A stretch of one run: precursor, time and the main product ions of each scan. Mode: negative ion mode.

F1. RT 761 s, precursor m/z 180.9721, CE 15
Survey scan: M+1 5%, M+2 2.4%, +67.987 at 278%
92.0500	94
141.9971	51
166.0401	100

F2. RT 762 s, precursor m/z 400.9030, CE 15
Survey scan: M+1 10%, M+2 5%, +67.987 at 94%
112.9848	100
112.9890	65
129.9747	33
165.0177	29
238.8312	40
247.8230	35
251.1228	48

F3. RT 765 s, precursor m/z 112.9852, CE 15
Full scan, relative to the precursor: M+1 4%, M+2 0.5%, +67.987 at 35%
99.9243	100

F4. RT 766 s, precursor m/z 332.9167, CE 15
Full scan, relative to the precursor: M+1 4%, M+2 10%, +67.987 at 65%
89.0232	18
101.0260	12
108.0218	15
112.9851	100
116.9291	20
167.0278	11
213.0100	14
224.1050	25
274.0496	14

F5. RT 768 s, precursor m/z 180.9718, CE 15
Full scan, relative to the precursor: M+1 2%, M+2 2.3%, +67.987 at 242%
52.6500	85
83.0243	100

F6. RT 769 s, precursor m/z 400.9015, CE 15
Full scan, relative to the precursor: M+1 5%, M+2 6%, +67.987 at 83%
112.9854	100
116.9272	12
164.0094	14
180.9705	8
251.1218	9
264.8517	10
372.0962	13

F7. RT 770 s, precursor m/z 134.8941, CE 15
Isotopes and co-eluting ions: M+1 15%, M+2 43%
99.9247	100
108.0207	43
134.8942	58

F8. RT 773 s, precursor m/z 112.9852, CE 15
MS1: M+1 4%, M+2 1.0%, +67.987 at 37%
59.0964	100
83.3199	55

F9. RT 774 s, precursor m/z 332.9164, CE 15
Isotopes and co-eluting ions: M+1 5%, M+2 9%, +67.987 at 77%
74.9618	24
89.0253	21
112.9870	100
116.9277	27
121.0666	19
136.0416	26
139.9656	25
183.0667	19
189.9790	19
260.1369	21
265.0437	25
271.9878	18
273.0769	40
313.2505	19

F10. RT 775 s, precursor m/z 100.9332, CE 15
99.9255	100
100.9337	98

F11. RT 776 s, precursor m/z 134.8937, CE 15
100.9271	14
134.8940	100

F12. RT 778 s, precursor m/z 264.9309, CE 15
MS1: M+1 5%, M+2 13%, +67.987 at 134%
73.0799	100
96.9607	51
112.9860	42
134.0059	26
134.8762	31
136.9868	58
140.0398	26
148.0514	26
168.0126	28
179.0666	65
199.8481	37
217.9544	32
222.0977	54

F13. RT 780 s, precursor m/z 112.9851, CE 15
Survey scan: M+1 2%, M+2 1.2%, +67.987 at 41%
61.4461	50
91.9596	47
99.9259	100
106.8688	29

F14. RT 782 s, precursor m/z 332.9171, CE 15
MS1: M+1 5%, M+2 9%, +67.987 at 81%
100.9346	30
112.9822	50
113.0796	56
117.9278	36
128.0339	100
174.0472	44
202.9868	34
265.1418	32
275.1039	74
290.2493	66

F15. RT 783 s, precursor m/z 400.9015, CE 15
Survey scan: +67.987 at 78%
112.9842	100
127.9664	13
129.9743	12
136.0120	20
146.0697	13
196.0992	34
199.9050	39
265.0511	20
301.9632	16
335.7320	13
336.1288	34
338.2006	15
399.1021	15

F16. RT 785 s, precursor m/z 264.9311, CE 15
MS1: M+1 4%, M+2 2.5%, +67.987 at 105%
95.9540	100
96.9623	41
141.0464	56
166.0126	92
180.9588	95

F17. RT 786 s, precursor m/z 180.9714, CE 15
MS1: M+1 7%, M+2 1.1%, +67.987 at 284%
80.0926	22
110.8471	19
117.0565	100
119.0493	30

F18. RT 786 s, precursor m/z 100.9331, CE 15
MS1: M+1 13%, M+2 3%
66.4031	100

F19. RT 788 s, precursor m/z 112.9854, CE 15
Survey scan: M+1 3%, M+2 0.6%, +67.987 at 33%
80.7332	76
99.9239	100
102.6808	79

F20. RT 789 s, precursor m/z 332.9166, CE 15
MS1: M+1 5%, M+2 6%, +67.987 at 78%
83.0236	22
96.9610	23
112.9834	100
193.0468	55
201.0373	26
215.9597	36
261.9576	41
265.1446	46

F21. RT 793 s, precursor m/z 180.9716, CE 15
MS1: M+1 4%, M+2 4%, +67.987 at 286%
77.6561	100
119.0502	60

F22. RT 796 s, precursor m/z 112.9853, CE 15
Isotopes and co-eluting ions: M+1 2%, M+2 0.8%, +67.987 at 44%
64.6346	49
86.3351	100
99.9247	40
100.3375	44

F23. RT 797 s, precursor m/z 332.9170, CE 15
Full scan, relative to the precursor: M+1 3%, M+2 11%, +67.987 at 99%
62.0927	31
109.9333	25
112.9848	100
147.0641	22
224.0530	89
225.0350	38
234.0992	24

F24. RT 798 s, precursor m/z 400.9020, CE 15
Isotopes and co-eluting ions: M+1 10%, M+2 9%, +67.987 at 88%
112.9863	100
113.9889	31
267.1394	10
281.9995	9
291.0084	9
333.1100	15
335.2129	17

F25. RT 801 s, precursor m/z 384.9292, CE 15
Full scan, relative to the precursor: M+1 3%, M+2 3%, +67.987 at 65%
80.9652	12
91.0946	9
112.9847	100
114.9905	19
142.9350	17
183.0134	13
187.9384	9
206.8975	14
256.9991	13
266.0630	9
312.0871	24
323.9670	23
342.0439	11
358.1754	9

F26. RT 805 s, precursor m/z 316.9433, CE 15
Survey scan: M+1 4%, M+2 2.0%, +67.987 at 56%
86.9792	66
102.9484	47
102.9719	60
103.1047	66
110.9410	53
114.9870	72
118.9637	60
129.0320	62
130.9664	72
131.9377	74
148.9030	72
174.9562	82
212.8450	85
245.9169	100

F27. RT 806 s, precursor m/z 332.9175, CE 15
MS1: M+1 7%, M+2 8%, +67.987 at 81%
86.9785	30
102.9701	28
129.9358	41
130.9648	55
136.9372	43
138.8921	37
140.9132	37
147.9362	36
152.8746	51
166.8635	33
174.9532	100
176.9462	27
213.8862	40
225.8663	29

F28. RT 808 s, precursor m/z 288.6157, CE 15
82.9607	39
96.9630	81
99.9260	32
101.0251	36
102.9697	38
124.0044	23
130.9627	38
130.9665	30
145.9402	28
153.9131	100
158.8680	34
174.9533	62
212.8310	30
225.1733	27

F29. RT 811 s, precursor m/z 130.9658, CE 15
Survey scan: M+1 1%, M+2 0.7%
57.3723	100
84.4013	100

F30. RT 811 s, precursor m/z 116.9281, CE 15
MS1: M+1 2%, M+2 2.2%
99.9261	100
100.9228	11
100.9271	17
101.1043	8
101.9237	32
116.9277	34

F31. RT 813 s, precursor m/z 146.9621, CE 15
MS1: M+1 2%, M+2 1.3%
59.2632	41
103.2065	100

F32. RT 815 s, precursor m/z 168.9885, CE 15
100.9337	57
125.9277	100
126.8800	61

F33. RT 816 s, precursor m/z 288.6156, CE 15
96.9612	69
127.9549	27
139.1368	29
147.8913	46
149.9025	28
155.9498	28
157.8961	40
162.0249	35
174.9511	29
192.0368	24
210.2424	41
211.8766	44
228.0992	100
241.9733	50

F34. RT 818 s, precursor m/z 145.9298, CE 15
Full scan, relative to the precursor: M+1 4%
99.9291	100

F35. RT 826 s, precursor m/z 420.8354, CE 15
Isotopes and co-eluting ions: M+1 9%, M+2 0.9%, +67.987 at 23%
130.8884	100
146.9365	37
148.9003	64
149.9067	45
150.9146	62
151.9235	62
172.8603	57
174.8771	90
206.8489	62
216.8515	41
218.8666	68
220.8294	42
250.8385	57
294.8313	66

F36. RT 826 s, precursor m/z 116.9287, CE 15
91.2090	31
99.9272	100
101.4454	22

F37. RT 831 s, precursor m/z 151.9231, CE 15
126.5298	100

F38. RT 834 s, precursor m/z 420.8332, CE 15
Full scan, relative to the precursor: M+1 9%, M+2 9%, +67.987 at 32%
116.9270	17
144.8681	18
146.9379	55
147.9137	24
149.0211	18
149.9072	48
151.9214	100
172.8638	53
174.8781	73
206.8493	58
218.8649	32
239.9023	30
265.0416	21
294.8254	24

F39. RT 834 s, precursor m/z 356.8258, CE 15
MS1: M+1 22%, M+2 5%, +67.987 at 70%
131.8988	11
132.9034	24
148.8957	12
150.9150	35
166.9070	22
203.8218	23
204.8338	9
204.8433	9
206.8488	100
222.8462	12
227.8474	27
245.8590	12
250.8374	15
342.2552	15

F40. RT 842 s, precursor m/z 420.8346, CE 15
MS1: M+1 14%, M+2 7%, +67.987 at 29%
102.9484	74
149.9072	47
151.9236	100
172.8622	19
174.8773	52
190.8721	22
204.8527	28
206.8486	78
218.8662	20
239.9009	74
248.8432	20
250.8373	47
294.8275	24
402.7908	17

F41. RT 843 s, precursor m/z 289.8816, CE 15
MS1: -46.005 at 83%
99.9621	17
150.9156	23
165.9021	46
198.9105	26
208.8663	54
209.8579	20
209.8736	56
210.8757	42
225.8685	19
227.8481	52
227.8882	35
244.8896	27
246.8575	100
261.1270	20

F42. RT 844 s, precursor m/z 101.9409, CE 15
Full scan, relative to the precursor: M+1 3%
80.8677	100

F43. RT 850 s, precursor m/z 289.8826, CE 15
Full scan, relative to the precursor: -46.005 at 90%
147.8907	100
160.0045	66
165.8997	32
207.8588	77
208.8676	27
209.8674	43
209.8734	41
219.0339	26
225.8630	26
226.8784	60
227.8469	79
227.8854	24
228.8690	45
229.8728	47

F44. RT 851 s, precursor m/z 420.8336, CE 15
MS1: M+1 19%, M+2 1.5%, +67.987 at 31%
102.9512	27
130.8863	31
146.9396	37
148.9001	36
149.9074	100
174.8773	43
195.9116	67
204.8539	30
206.8466	86
218.8689	48
248.8431	61
250.8329	62
261.8900	26
280.8962	25

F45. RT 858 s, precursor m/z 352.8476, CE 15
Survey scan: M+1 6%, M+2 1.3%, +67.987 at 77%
132.9045	28
146.8824	26
149.9097	58
150.9051	20
151.8947	19
151.9197	24
164.0800	34
167.9204	36
200.9225	27
204.8535	44
206.8473	100
217.8741	23
222.8438	38
272.1303	32

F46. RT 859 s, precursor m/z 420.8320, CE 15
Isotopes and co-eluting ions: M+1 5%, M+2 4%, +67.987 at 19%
102.9486	66
146.9399	25
149.9074	100
151.9216	74
173.8888	32
174.8759	27
174.8817	32
206.8472	72
207.1093	39
218.8616	26
218.8663	32
222.8437	68
247.8176	32
262.8563	28

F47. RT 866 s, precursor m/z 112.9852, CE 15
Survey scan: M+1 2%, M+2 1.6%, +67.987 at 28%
52.9263	78
86.3885	20
87.2305	100
101.5905	17

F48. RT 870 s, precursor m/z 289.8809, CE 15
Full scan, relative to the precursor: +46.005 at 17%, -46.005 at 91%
147.8898	100
208.8558	48
208.8607	23
208.8678	37
209.8710	76
211.8641	39
221.9960	48
225.8691	35
228.8528	48
228.8794	50
228.8900	69
244.8451	28
245.8569	26

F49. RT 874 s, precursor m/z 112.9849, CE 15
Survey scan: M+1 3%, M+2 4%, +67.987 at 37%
99.9259	100

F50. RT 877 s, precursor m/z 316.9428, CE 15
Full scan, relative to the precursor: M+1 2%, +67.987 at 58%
180.9135	46
180.9309	55
206.8692	33
210.8786	33
213.8653	73
215.1970	33
220.9144	38
226.8742	86
227.8799	84
228.8824	47
228.8904	100
263.8110	42
280.8828	82
299.0508	38

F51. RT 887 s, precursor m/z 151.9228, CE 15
116.9503	100

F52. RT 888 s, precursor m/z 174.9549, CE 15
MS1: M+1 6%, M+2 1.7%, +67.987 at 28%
87.1614	100

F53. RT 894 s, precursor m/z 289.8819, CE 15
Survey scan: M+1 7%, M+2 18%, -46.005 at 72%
146.9401	54
147.8920	41
200.8560	34
201.8836	95
207.8578	51
209.8640	44
210.8627	59
225.8663	41
226.8755	100
245.8551	63

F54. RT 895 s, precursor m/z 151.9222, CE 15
151.0502	100

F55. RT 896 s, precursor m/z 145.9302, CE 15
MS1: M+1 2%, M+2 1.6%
52.8603	100

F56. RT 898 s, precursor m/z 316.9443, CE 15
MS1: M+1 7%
112.9861	100
180.9123	48
208.8633	73
209.8705	38
210.8818	34
226.8767	31
227.8568	31
228.8751	38
228.8924	50
237.8631	29
272.8793	46
281.1169	29
298.7998	37

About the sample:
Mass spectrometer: Waters SYNAPT G2-S
